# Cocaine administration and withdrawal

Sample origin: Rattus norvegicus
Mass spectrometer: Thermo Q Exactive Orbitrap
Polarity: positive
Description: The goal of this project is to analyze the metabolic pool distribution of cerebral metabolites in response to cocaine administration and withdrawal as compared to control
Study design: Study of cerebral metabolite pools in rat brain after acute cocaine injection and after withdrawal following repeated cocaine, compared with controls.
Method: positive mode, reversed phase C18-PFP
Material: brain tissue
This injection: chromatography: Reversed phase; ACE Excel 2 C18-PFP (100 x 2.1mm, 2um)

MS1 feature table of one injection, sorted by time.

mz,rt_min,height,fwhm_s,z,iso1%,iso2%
251.1,6.04,7.0e4,17,-,-,-
300.8,6.04,6.1e4,4,-,-,-
271.0,6.04,4.8e4,7,-,-,-
260.3,6.04,4.6e4,3,-,-,-
549.8,6.04,3.5e4,3,1,57,-
322.8,6.04,3.3e4,7,-,-,-
578.1,6.04,2.9e4,5,-,-,-
294.3,6.04,2.6e4,2,-,-,-
391.0,6.04,2.4e4,6,-,-,-
574.3,6.04,2.3e4,5,-,-,-
300.0,6.04,6.0e4,4,-,-,-
302.8,6.04,3.8e4,6,-,-,-
287.0,6.04,3.7e4,2,-,-,-
424.1,6.04,3.6e4,6,-,-,-
260.9,6.04,3.5e4,3,-,-,-
249.0,6.04,2.9e4,5,-,-,-
427.9,6.04,2.6e4,5,-,-,-
590.6,6.04,2.5e4,3,-,-,-
280.9,6.04,2.3e4,5,-,-,-
567.5,6.04,2.2e4,3,-,-,-
567.2,6.05,2.9e4,4,-,-,-
679.5,6.05,2.7e4,4,-,-,-
286.0,6.05,2.5e4,6,-,-,-
582.5,6.05,2.5e4,5,-,-,-
358.0,6.05,2.4e4,4,-,-,-
245.0,6.05,2.1e4,10,-,-,-
666.0,6.06,8.0e4,3,-,-,-
694.5,6.06,2.7e4,3,-,-,-
784.6,6.06,2.7e4,5,-,-,-
229.0,6.06,2.3e4,8,-,-,-
663.4,6.06,2.2e4,7,-,-,-
320.9,6.07,2.7e4,6,-,-,-
95.7,6.07,2.3e4,3,-,-,-
829.7,6.07,2.7e4,10,-,-,-
409.1,6.08,6.4e4,3,-,-,-
728.2,6.08,3.4e4,6,-,-,-
233.1,6.08,2.5e4,24,-,-,-
927.4,6.08,2.3e4,4,-,-,-
400.4,6.08,2.2e4,2,-,-,-
376.2,6.10,2.6e4,13,-,-,-
